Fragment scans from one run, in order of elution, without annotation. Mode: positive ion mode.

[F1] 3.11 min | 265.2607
263.126;1.000|154.060;0.573|129.069;0.564|215.097;0.564|131.086;0.482|137.069;0.482|249.117;0.482|133.066;0.473|133.972;0.473|221.145;0.473|263.238;0.464|171.072;0.455|182.106;0.455|252.064;0.445|209.119;0.436|231.139;0.436|247.060;0.436|95.088;0.427|195.946;0.427|157.058;0.409|164.117;0.409|179.991;0.409|139.987;0.400|248.240;0.400|219.169;0.391|205.002;0.382|96.916;0.373|177.075;0.373|193.093;0.373|224.152;0.373|222.989;0.364|229.154;0.364|248.102;0.364|120.044;0.355|163.143;0.355|187.075;0.355

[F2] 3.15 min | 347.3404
345.167;1.000|207.098;0.380|301.149;0.277|231.102;0.271|205.081;0.262|149.056;0.247|330.132;0.241|303.151;0.200|345.296;0.197|219.187;0.188|165.090;0.185|345.204;0.185|171.100;0.182|262.156;0.174|270.071;0.174|107.084;0.168|233.168;0.168|179.037;0.165|229.025;0.159|145.104;0.156|214.097;0.156|258.132;0.156|229.117;0.153|295.126;0.153|242.233;0.150|250.197;0.150|135.115;0.147|151.076;0.147|202.095;0.147|274.123;0.147|280.128;0.147|281.155;0.147|260.131;0.144|305.134;0.144|211.966;0.141|275.155;0.141

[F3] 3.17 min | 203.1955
145.056;1.000|148.047;0.863|147.075;0.836|169.021;0.836|127.004;0.740|153.054;0.740|155.106;0.726|154.050;0.672|159.071;0.658|119.086;0.644|143.927;0.603|125.966;0.589|143.996;0.589|153.074;0.589|180.980;0.589|201.070;0.589|117.069;0.575|147.984;0.562|95.084;0.548|130.004;0.548|155.084;0.534|131.000;0.521|197.112;0.521|201.112;0.507|138.993;0.493|155.967;0.493

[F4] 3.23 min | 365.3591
207.098;1.000|205.082;0.829|363.175;0.577|317.136;0.304|275.127;0.287|259.128;0.285|208.097;0.281|189.085;0.260|319.151;0.256|245.116;0.250|318.138;0.221|195.099;0.208|181.126;0.196|147.078;0.181|187.051;0.181|331.189;0.177|263.125;0.175|329.176;0.167|181.082;0.165|278.147;0.165|135.041;0.160|155.106;0.152|265.140;0.138|195.123;0.135|221.109;0.135|180.988;0.131|327.040;0.129|227.102;0.127|206.084;0.125|350.727;0.123|148.168;0.121|305.137;0.117|228.059;0.115|239.103;0.115|167.069;0.112|253.136;0.112

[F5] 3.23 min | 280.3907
203.104;1.000|262.251;0.197|204.107;0.175|221.113;0.148|101.001;0.130|278.141;0.041|232.070;0.039|276.087;0.037|239.091;0.036|240.119;0.032|261.082;0.032|263.192;0.032|245.062;0.031|278.251;0.031|163.013;0.031|179.043;0.031|182.085;0.031|139.136;0.030|151.023;0.030|110.104;0.028|150.127;0.028|160.079;0.028|164.143;0.028|205.118;0.028|223.134;0.028|135.111;0.028|161.058;0.028|204.146;0.028|258.104;0.028|170.113;0.027|181.082;0.027|188.187;0.027|233.168;0.027|151.111;0.027|169.053;0.027|173.029;0.027

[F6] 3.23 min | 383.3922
203.104;1.000|204.108;0.179|221.112;0.173|205.108;0.050|186.047;0.031|115.054;0.031|164.120;0.030|197.103;0.030|313.207;0.030|345.189;0.030|167.103;0.030|224.124;0.030|270.136;0.028|303.207;0.028|344.724;0.028|202.979;0.028|277.209;0.028|165.087;0.027|299.008;0.027|222.120;0.027|260.122;0.027|93.077;0.026|340.155;0.026|355.156;0.026|363.184;0.026|126.096;0.026|205.045;0.026|289.189;0.026|295.294;0.026|328.192;0.026|138.030;0.025|307.221;0.025|367.228;0.025|183.068;0.025|137.093;0.024|175.145;0.024

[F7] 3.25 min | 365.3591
207.098;1.000|319.152;0.582|205.084;0.539|363.175;0.487|261.146;0.350|165.051;0.314|317.138;0.302|149.058;0.191|363.209;0.184|259.132;0.176|209.108;0.171|318.143;0.149|266.983;0.127|320.155;0.127|221.115;0.124|224.099;0.121|135.081;0.120|219.085;0.120|195.100;0.112|245.118;0.112|117.031;0.106|347.181;0.103|233.113;0.097|225.052;0.096|183.842;0.093|229.167;0.093|329.168;0.093|105.069;0.088|125.023;0.088|238.153;0.088|149.093;0.086|206.086;0.085|294.106;0.085|346.196;0.085|136.976;0.082|290.106;0.082

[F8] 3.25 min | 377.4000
375.213;1.000|223.131;0.408|361.198;0.277|359.161;0.262|221.117;0.258|311.101;0.251|362.214;0.228|216.099;0.217|161.050;0.213|205.079;0.213|135.112;0.210|320.122;0.198|241.092;0.195|314.123;0.191|118.948;0.187|134.058;0.184|135.075;0.184|219.093;0.184|222.004;0.180|225.118;0.176|152.066;0.172|166.045;0.172|277.176;0.172|162.057;0.169|225.151;0.169|122.976;0.165|242.029;0.165|313.158;0.165|341.168;0.165|208.139;0.161|246.160;0.161|166.076;0.157|217.121;0.157|228.186;0.157|296.197;0.157|140.994;0.150

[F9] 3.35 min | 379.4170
377.230;1.000|360.339;0.106|212.891;0.105|376.249;0.092|321.137;0.086|275.060;0.084|377.744;0.084|341.099;0.079|354.115;0.079|316.201;0.077|260.113;0.076|293.260;0.074|241.175;0.071|283.147;0.071|362.120;0.071|237.178;0.070|111.079;0.068|174.064;0.068|239.103;0.068|270.120;0.067|121.099;0.065|228.216;0.065|265.140;0.065|377.106;0.065|211.058;0.064|245.187;0.064|202.116;0.063|290.154;0.063|305.168;0.063|235.948;0.061|319.194;0.061|231.068;0.060|281.176;0.060|289.071;0.060|323.152;0.060|138.094;0.058

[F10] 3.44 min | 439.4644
437.250;1.000|393.223;0.692|394.228;0.528|279.157;0.456|421.249;0.350|337.195;0.338|257.077;0.335|323.182;0.331|306.178;0.323|251.098;0.319|419.239;0.270|144.077;0.266|250.153;0.262|135.087;0.251|422.276;0.236|403.238;0.228|307.187;0.224|322.169;0.224|271.136;0.213|247.145;0.202|223.132;0.194|263.153;0.194|314.205;0.194|279.190;0.190|308.195;0.190|321.130;0.190|423.262;0.190|263.094;0.186|264.043;0.186|296.972;0.186|278.221;0.179|328.362;0.179|391.212;0.179|192.112;0.175|195.145;0.175|229.119;0.175

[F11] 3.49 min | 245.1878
203.102;1.000|127.110;0.340|153.064;0.316|159.064;0.316|175.079;0.311|167.026;0.267|204.119;0.267|191.075;0.262|141.094;0.257|150.135;0.257|162.975;0.243|173.069;0.243|174.052;0.243|115.050;0.238|109.100;0.233|179.144;0.228|111.042;0.223|155.080;0.219|179.035;0.219|112.964;0.214|142.088;0.214|185.140;0.209|226.072;0.199|241.092;0.199|132.996;0.194|228.072;0.194|228.123;0.189|167.101;0.184|177.982;0.184|223.114;0.184|236.906;0.184|243.080;0.184|163.965;0.180|164.965;0.180|190.056;0.180|133.067;0.175

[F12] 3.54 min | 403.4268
386.233;1.000|387.225;0.899|401.223;0.661|145.068;0.624|351.224;0.550|267.075;0.523|164.080;0.514|233.075;0.514|358.148;0.486|161.096;0.459|209.152;0.450|166.084;0.440|311.120;0.440|241.125;0.422|174.104;0.413|211.064;0.413|238.139;0.404|259.147;0.404|287.129;0.404|104.947;0.394|176.068;0.394|265.105;0.394|266.171;0.394|184.086;0.385|249.082;0.385|368.238;0.385|401.120;0.376|304.960;0.367|171.062;0.358|351.056;0.358|401.284;0.358|253.162;0.349|369.132;0.349|204.078;0.339|344.230;0.339|264.127;0.330

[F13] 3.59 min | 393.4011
391.207;1.000|347.184;0.857|348.183;0.416|149.023;0.398|245.116;0.356|306.183;0.307|265.133;0.243|275.157;0.231|376.209;0.222|345.166;0.195|308.205;0.191|205.089;0.185|264.177;0.179|191.067;0.176|332.203;0.176|161.131;0.167|230.135;0.167|166.137;0.164|195.092;0.164|201.089;0.164|221.104;0.161|271.115;0.161|167.030;0.158|305.179;0.158|351.156;0.158|166.092;0.155|289.183;0.152|325.216;0.152|386.237;0.152|207.096;0.149|235.142;0.149|304.206;0.149|177.091;0.146|223.200;0.146|307.182;0.143|277.979;0.140

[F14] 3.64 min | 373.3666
371.151;1.000|371.240;0.835|125.090;0.738|371.183;0.621|353.087;0.602|257.106;0.544|339.231;0.544|166.081;0.534|232.143;0.534|67.032;0.524|225.970;0.524|284.143;0.515|355.207;0.515|300.108;0.505|119.084;0.495|134.104;0.495|159.120;0.495|213.043;0.495|371.276;0.485|317.235;0.476|133.098;0.466|169.100;0.466|195.134;0.466|105.067;0.437|153.023;0.437|342.133;0.437|285.123;0.427|293.063;0.427|327.166;0.427|192.111;0.417|263.158;0.417|135.113;0.408|334.099;0.408|145.102;0.398|230.090;0.398|259.132;0.398

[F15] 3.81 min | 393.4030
250.154;1.000|249.145;0.602|391.207;0.433|235.128;0.212|334.120;0.149|119.045;0.147|233.157;0.139|377.233;0.134|236.113;0.132|275.108;0.129|309.111;0.129|313.165;0.129|153.037;0.124|248.152;0.124|279.157;0.124|289.138;0.124|375.221;0.124|376.233;0.124|247.141;0.122|349.177;0.122|163.109;0.119|153.074;0.117|167.103;0.117|329.228;0.117|165.085;0.114|333.178;0.114|167.039;0.112|345.150;0.112|138.133;0.109|165.046;0.109|347.185;0.109|141.072;0.107|222.161;0.107|53.008;0.105|107.964;0.102|149.022;0.102

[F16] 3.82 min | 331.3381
251.159;1.000|252.167;0.269|159.004;0.131|93.073;0.097|253.167;0.092|101.943;0.086|174.085;0.085|157.100;0.082|291.073;0.078|136.976;0.077|251.208;0.075|161.015;0.074|294.194;0.071|133.096;0.069|269.081;0.069|269.231;0.069|329.204;0.069|107.046;0.068|193.054;0.066|251.116;0.066|136.088;0.065|192.041;0.065|207.062;0.065|268.177;0.065|275.067;0.065|317.206;0.063|323.245;0.063|125.059;0.062|256.904;0.062|301.109;0.062|329.165;0.062|165.963;0.060|313.175;0.060|205.057;0.058|267.158;0.058|283.124;0.058

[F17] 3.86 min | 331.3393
251.161;1.000|252.162;0.171|329.178;0.137|253.180;0.128|315.196;0.095|149.023;0.090|209.134;0.085|97.073;0.083|250.130;0.079|163.112;0.077|285.098;0.074|125.059;0.073|219.119;0.073|193.035;0.070|207.970;0.070|177.008;0.069|151.015;0.064|157.097;0.064|174.066;0.064|237.079;0.064|290.153;0.063|189.162;0.060|309.110;0.060|172.030;0.058|194.125;0.058|197.092;0.058|273.146;0.058|279.123;0.058|283.096;0.058|261.182;0.057|165.082;0.055|193.093;0.055|245.124;0.055|249.184;0.055|171.100;0.054|207.032;0.054

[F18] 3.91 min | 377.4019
375.213;1.000|249.079;0.134|319.127;0.122|304.273;0.115|219.142;0.107|263.136;0.107|329.247;0.104|346.353;0.104|273.141;0.102|299.182;0.098|167.138;0.094|179.102;0.094|277.161;0.094|358.669;0.094|247.985;0.092|251.128;0.092|317.172;0.090|143.082;0.087|276.122;0.087|317.246;0.087|319.184;0.087|107.081;0.085|193.120;0.085|244.140;0.085|319.031;0.085|195.177;0.081|242.132;0.081|297.135;0.081|299.158;0.081|334.103;0.081|357.216;0.079|361.239;0.079|175.110;0.077|242.033;0.077|278.169;0.077|375.278;0.077

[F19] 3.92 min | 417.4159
221.149;1.000|415.257;0.093|240.180;0.090|140.019;0.086|267.140;0.086|372.199;0.086|413.193;0.085|285.146;0.083|271.109;0.079|281.174;0.079|162.101;0.077|187.109;0.076|222.153;0.076|343.190;0.076|382.964;0.076|229.120;0.070|256.077;0.070|286.167;0.069|369.198;0.069|138.090;0.066|351.157;0.065|217.082;0.063|223.148;0.063|383.245;0.063|271.142;0.062|360.185;0.062|375.166;0.062|337.172;0.060|164.076;0.059|149.022;0.057|177.058;0.057|399.202;0.057|176.045;0.056|371.104;0.056|399.138;0.056|279.119;0.055

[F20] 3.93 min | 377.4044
375.214;1.000|263.162;0.082|288.167;0.062|375.282;0.053|105.070;0.046|326.102;0.043|313.148;0.043|149.106;0.040|215.148;0.040|360.256;0.039|183.113;0.038|191.067;0.038|161.117;0.037|165.099;0.037|187.111;0.036|204.995;0.036|320.290;0.036|174.097;0.035|313.225;0.035|159.083;0.035|331.171;0.035|107.047;0.034|111.040;0.034|291.156;0.034|294.267;0.034|129.063;0.033|135.104;0.033|220.105;0.033|209.100;0.032|296.133;0.032|330.186;0.032|358.206;0.032|176.077;0.032|249.146;0.032|263.126;0.032|191.102;0.031

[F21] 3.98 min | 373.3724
291.194;1.000|291.156;0.658|337.232;0.614|273.189;0.518|172.107;0.500|242.153;0.482|292.198;0.482|145.104;0.465|151.056;0.465|173.077;0.465|278.291;0.456|255.176;0.447|97.096;0.438|193.083;0.438|357.216;0.438|165.083;0.421|307.191;0.421|189.130;0.412|201.096;0.412|73.071;0.404|122.100;0.404|148.077;0.404|245.079;0.395|131.085;0.386|165.129;0.386|171.099;0.386|197.129;0.386|246.126;0.386|302.093;0.386|163.166;0.377|230.120;0.377|294.062;0.377|316.130;0.377|151.029;0.368|319.223;0.368|125.093;0.360

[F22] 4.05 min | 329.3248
283.129;1.000|242.126;0.495|201.088;0.424|253.138;0.379|284.126;0.208|309.139;0.200|121.024;0.192|211.015;0.168|202.095;0.158|271.197;0.153|161.058;0.150|169.121;0.150|201.169;0.150|327.135;0.147|261.183;0.145|133.111;0.142|162.067;0.142|133.069;0.140|164.112;0.140|187.048;0.140|250.188;0.140|248.071;0.137|281.125;0.137|229.221;0.134|253.053;0.132|242.159;0.126|305.086;0.126|129.071;0.124|181.085;0.124|187.029;0.121|286.273;0.121|291.175;0.121|241.058;0.118|261.064;0.118|287.959;0.118|137.096;0.116

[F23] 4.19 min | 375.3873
373.198;1.000|357.206;0.246|247.135;0.225|313.171;0.225|141.063;0.218|288.175;0.218|289.139;0.211|201.133;0.207|359.214;0.207|209.111;0.200|336.119;0.200|236.130;0.196|327.137;0.186|371.309;0.186|263.946;0.182|171.114;0.175|217.078;0.171|346.255;0.171|241.120;0.168|295.205;0.168|307.197;0.168|370.202;0.164|193.088;0.161|223.155;0.161|245.144;0.161|255.262;0.161|303.165;0.161|327.281;0.161|371.187;0.161|194.087;0.157|246.120;0.157|309.790;0.157|329.178;0.157|355.198;0.157|373.248;0.157|214.124;0.154

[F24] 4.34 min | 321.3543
162.971;1.000|173.093;0.670|319.183;0.612|204.108;0.602|253.206;0.544|247.127;0.524|131.089;0.505|195.115;0.505|261.106;0.505|169.891;0.495|205.123;0.495|247.161;0.495|213.043;0.486|291.026;0.486|256.175;0.476|273.186;0.456|228.873;0.447|302.228;0.447|311.105;0.447|319.138;0.447|105.067;0.437|119.084;0.437|213.011;0.427|161.095;0.418|251.197;0.418|307.969;0.418|109.098;0.408|135.006;0.408|289.183;0.408|236.175;0.398|290.918;0.398|301.208;0.398|133.098;0.388|153.053;0.388|183.000;0.388|188.117;0.388

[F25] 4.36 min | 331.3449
285.146;1.000|203.064;0.377|276.127;0.313|286.151;0.287|329.245;0.256|204.111;0.214|203.085;0.208|207.107;0.195|199.141;0.192|273.111;0.182|329.167;0.179|257.074;0.176|145.972;0.166|274.197;0.166|129.075;0.163|153.048;0.163|191.076;0.163|163.111;0.157|255.106;0.157|329.282;0.157|255.169;0.153|261.137;0.153|307.124;0.153|158.928;0.150|258.009;0.150|128.060;0.147|149.060;0.147|265.185;0.147|314.181;0.147|133.107;0.144|180.089;0.144|185.149;0.144|252.159;0.144|253.181;0.144|283.148;0.144|149.992;0.141

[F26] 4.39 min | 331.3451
204.112;1.000|285.148;0.926|213.121;0.778|329.170;0.704|245.112;0.556|155.108;0.511|129.075;0.496|192.106;0.474|184.008;0.452|219.030;0.452|265.157;0.452|145.103;0.444|195.099;0.430|203.040;0.430|164.114;0.422|175.120;0.422|275.209;0.415|298.112;0.415|303.201;0.400|190.095;0.393|155.061;0.385|261.130;0.385|258.189;0.370|291.169;0.370|173.093;0.363|237.112;0.363|289.047;0.363|193.114;0.356|111.079;0.348|185.152;0.348|206.091;0.348|258.096;0.348|159.204;0.341|189.093;0.341|233.036;0.341|249.158;0.341

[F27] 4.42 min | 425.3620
247.096;1.000|205.050;0.422|248.096;0.350|217.051;0.196|215.070;0.183|249.097;0.137|188.088;0.122|159.116;0.116|218.889;0.116|109.100;0.110|207.075;0.110|145.029;0.108|214.065;0.106|354.213;0.102|218.053;0.100|231.042;0.100|125.021;0.098|147.085;0.098|131.047;0.094|175.078;0.094|321.145;0.090|394.126;0.090|177.087;0.088|313.204;0.088|147.044;0.086|379.122;0.086|402.152;0.086|173.060;0.082|247.152;0.082|357.188;0.082|395.235;0.081|129.060;0.079|175.041;0.079|269.144;0.079|404.241;0.079|149.022;0.077

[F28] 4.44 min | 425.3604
247.095;1.000|205.047;0.407|248.098;0.364|149.021;0.192|232.070;0.160|215.064;0.159|217.048;0.152|365.163;0.139|229.086;0.137|247.139;0.128|175.040;0.115|159.077;0.114|229.116;0.102|116.062;0.087|324.093;0.086|217.120;0.083|219.064;0.082|233.191;0.082|265.137;0.082|384.174;0.071|225.108;0.070|153.083;0.069|285.157;0.069|423.143;0.069|131.052;0.067|147.040;0.067|379.121;0.067|117.030;0.066|175.075;0.064|200.043;0.063|173.086;0.061|207.055;0.061|216.069;0.061|105.063;0.060|206.050;0.060|330.164;0.060

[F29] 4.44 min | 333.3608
331.189;1.000|205.080;0.255|204.111;0.238|285.151;0.190|157.100;0.173|197.133;0.173|135.008;0.167|203.103;0.167|208.101;0.167|206.102;0.160|256.160;0.160|125.092;0.153|140.930;0.153|149.126;0.153|199.141;0.153|207.092;0.153|316.060;0.153|215.111;0.150|313.178;0.150|163.072;0.146|171.081;0.146|187.112;0.146|197.083;0.146|233.112;0.146|274.141;0.146|331.655;0.146|185.133;0.143|245.138;0.143|173.095;0.139|201.123;0.139|281.243;0.139|287.204;0.139|314.212;0.139|98.982;0.136|271.160;0.136|303.125;0.136

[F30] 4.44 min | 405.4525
344.112;1.000|331.191;0.894|98.980;0.833|335.238;0.818|161.985;0.773|254.043;0.758|305.130;0.758|213.079;0.727|293.213;0.727|113.129;0.697|403.152;0.697|162.977;0.682|197.007;0.682|273.243;0.682|339.198;0.682|343.256;0.652|351.175;0.606|403.219;0.606|348.900;0.591|373.110;0.591|223.103;0.576|379.103;0.576|184.084;0.561|197.222;0.561|232.020;0.561|329.144;0.561|360.192;0.546|145.098;0.530|199.161;0.530|325.147;0.530|341.235;0.530

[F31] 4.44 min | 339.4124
337.196;1.000|265.186;0.125|275.118;0.092|293.208;0.080|187.066;0.076|207.152;0.075|257.100;0.075|143.080;0.073|297.144;0.068|125.092;0.066|133.099;0.066|137.099;0.066|241.112;0.063|166.093;0.060|219.133;0.059|270.132;0.059|275.198;0.058|337.080;0.057|153.027;0.055|162.132;0.055|207.192;0.055|211.102;0.055|109.098;0.054|250.227;0.053|286.230;0.053|291.200;0.053|303.093;0.052|105.067;0.050|133.059;0.050|151.110;0.050|179.145;0.050|231.145;0.050|294.213;0.050|157.100;0.049|229.195;0.049|144.060;0.048

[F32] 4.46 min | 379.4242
377.230;1.000|235.129;0.286|290.182;0.266|319.121;0.194|359.219;0.161|223.103;0.140|242.219;0.127|187.109;0.114|208.058;0.114|291.181;0.111|255.072;0.101|231.136;0.098|297.099;0.096|171.112;0.094|149.026;0.089|179.111;0.089|191.106;0.089|281.226;0.089|335.114;0.089|225.158;0.087|288.132;0.087|150.082;0.085|317.167;0.085|364.224;0.085|198.905;0.083|209.121;0.083|331.220;0.083|321.116;0.081|121.066;0.079|124.084;0.079|237.149;0.079|269.121;0.079|211.062;0.077|335.176;0.077|338.191;0.077|230.009;0.076

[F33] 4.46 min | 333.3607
331.189;1.000|205.080;0.561|285.145;0.504|147.150;0.439|239.240;0.403|149.053;0.396|205.116;0.381|331.257;0.360|204.109;0.345|303.100;0.345|148.112;0.338|237.097;0.331|313.180;0.324|199.152;0.317|214.915;0.317|250.945;0.317|263.236;0.317|289.190;0.309|173.090;0.302|221.108;0.302|202.162;0.295|190.093;0.288|203.108;0.288|213.160;0.288|297.027;0.288|237.964;0.281|245.105;0.281|246.118;0.281|265.951;0.281|175.115;0.273|216.142;0.273|267.193;0.273|185.044;0.266|207.112;0.266|165.056;0.259|218.088;0.252

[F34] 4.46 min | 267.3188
265.136;1.000|220.100;0.897|265.178;0.882|229.117;0.838|137.108;0.750|168.094;0.750|233.118;0.750|167.110;0.735|122.082;0.720|213.171;0.720|130.990;0.706|159.118;0.691|219.091;0.662|221.190;0.662|105.067;0.647|187.003;0.632|217.126;0.632|233.194;0.632|95.082;0.618|137.022;0.603|143.066;0.603|163.030;0.573|121.059;0.559|135.121;0.544|185.133;0.544|187.112;0.544|203.173;0.544|223.142;0.544|163.071;0.515|263.110;0.515

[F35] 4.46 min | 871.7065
447.139;1.000|448.144;0.281|449.145;0.123|417.091;0.041|267.098;0.035|211.010;0.033|435.257;0.031|451.165;0.031|337.182;0.030|465.156;0.030|347.174;0.029|357.154;0.028|416.944;0.028|229.123;0.027|449.273;0.027|664.317;0.027|283.084;0.027|404.993;0.027|446.242;0.027|480.303;0.026|638.200;0.026|803.190;0.026|453.145;0.025|444.226;0.025|445.347;0.025|619.123;0.025|707.865;0.024|741.824;0.024|340.188;0.023|481.805;0.023|409.245;0.022|453.200;0.022|467.152;0.022|490.151;0.022|760.248;0.022|450.050;0.022

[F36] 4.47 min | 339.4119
337.196;1.000|337.238;0.203|159.115;0.088|202.058;0.070|208.109;0.068|226.151;0.066|181.156;0.063|188.068;0.063|293.216;0.062|207.109;0.060|251.209;0.060|202.114;0.058|123.042;0.057|155.105;0.057|270.988;0.056|275.200;0.056|141.090;0.054|171.063;0.053|184.987;0.053|223.096;0.053|303.243;0.053|145.096;0.052|247.170;0.052|166.075;0.051|167.066;0.051|259.273;0.051|263.152;0.051|133.098;0.050|151.111;0.050|257.103;0.050|320.235;0.050|143.083;0.048|299.963;0.048|318.146;0.048|322.244;0.048|170.000;0.047

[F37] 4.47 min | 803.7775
379.243;1.000|447.137;0.541|377.228;0.516|380.248;0.289|448.143;0.197|378.233;0.193|381.256;0.117|381.217;0.113|375.218;0.097|449.155;0.077|150.055;0.075|431.231;0.074|339.205;0.073|405.150;0.071|379.194;0.066|264.025;0.063|160.041;0.062|384.218;0.062|720.317;0.062|515.224;0.061|127.127;0.059|376.245;0.057|603.280;0.057|249.145;0.054|291.186;0.054|242.073;0.052|380.308;0.052|442.049;0.052|465.163;0.051|236.129;0.050|448.848;0.050|552.123;0.050|291.152;0.047

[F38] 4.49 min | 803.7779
379.244;1.000|447.136;0.438|377.227;0.436|380.249;0.161|378.225;0.147|250.157;0.083|265.964;0.080|373.268;0.080|385.201;0.079|286.910;0.076|449.150;0.076|386.065;0.073|727.200;0.073|267.097;0.071|387.238;0.070|322.155;0.068|382.352;0.068|401.111;0.065|413.260;0.065|600.347;0.064|723.305;0.062|331.182;0.061|448.026;0.059|353.127;0.058|375.218;0.058|376.210;0.058|409.132;0.058|512.194;0.058|181.121;0.056|441.305;0.056|473.196;0.056|381.251;0.055|448.152;0.055|495.013;0.055|621.076;0.055|763.060;0.053

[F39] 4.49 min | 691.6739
447.140;1.000|448.143;0.364|379.245;0.224|267.196;0.099|449.137;0.097|465.150;0.057|265.176;0.056|256.947;0.052|385.240;0.052|340.190;0.051|626.353;0.051|269.127;0.050|147.077;0.049|553.147;0.048|265.141;0.045|362.237;0.045|543.030;0.043|351.156;0.042|528.080;0.042|581.331;0.042|689.250;0.042|228.115;0.040|263.139;0.040|288.919;0.040|446.230;0.040|147.981;0.039|187.112;0.038|229.008;0.038|403.098;0.038|653.231;0.038|267.117;0.037|435.224;0.037|497.056;0.037|577.791;0.037|371.180;0.036|442.283;0.036

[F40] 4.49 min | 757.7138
447.139;1.000|333.203;0.650|448.140;0.529|337.198;0.490|334.205;0.229|449.148;0.115|332.195;0.112|171.076;0.104|175.115;0.104|203.043;0.102|333.767;0.102|443.016;0.100|401.083;0.094|560.245;0.094|363.169;0.092|489.170;0.092|505.162;0.092|564.837;0.092|331.221;0.088|617.288;0.088|712.180;0.088|709.221;0.085|289.122;0.083|335.190;0.083|413.231;0.083|428.274;0.083|465.142;0.081|725.367;0.081|740.394;0.081|754.269;0.081|162.046;0.079|338.206;0.079|463.120;0.079|485.103;0.079|199.062;0.077|337.092;0.077

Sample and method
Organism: Cyanobacteria
Acquired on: maXis
Preparation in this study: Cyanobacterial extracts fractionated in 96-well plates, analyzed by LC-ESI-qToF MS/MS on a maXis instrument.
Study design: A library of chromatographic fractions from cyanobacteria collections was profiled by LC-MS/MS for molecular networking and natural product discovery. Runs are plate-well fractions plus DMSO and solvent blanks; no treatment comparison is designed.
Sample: method: LC-ESI-qToF MS/MS, maXis
Study: Cyanobacteria
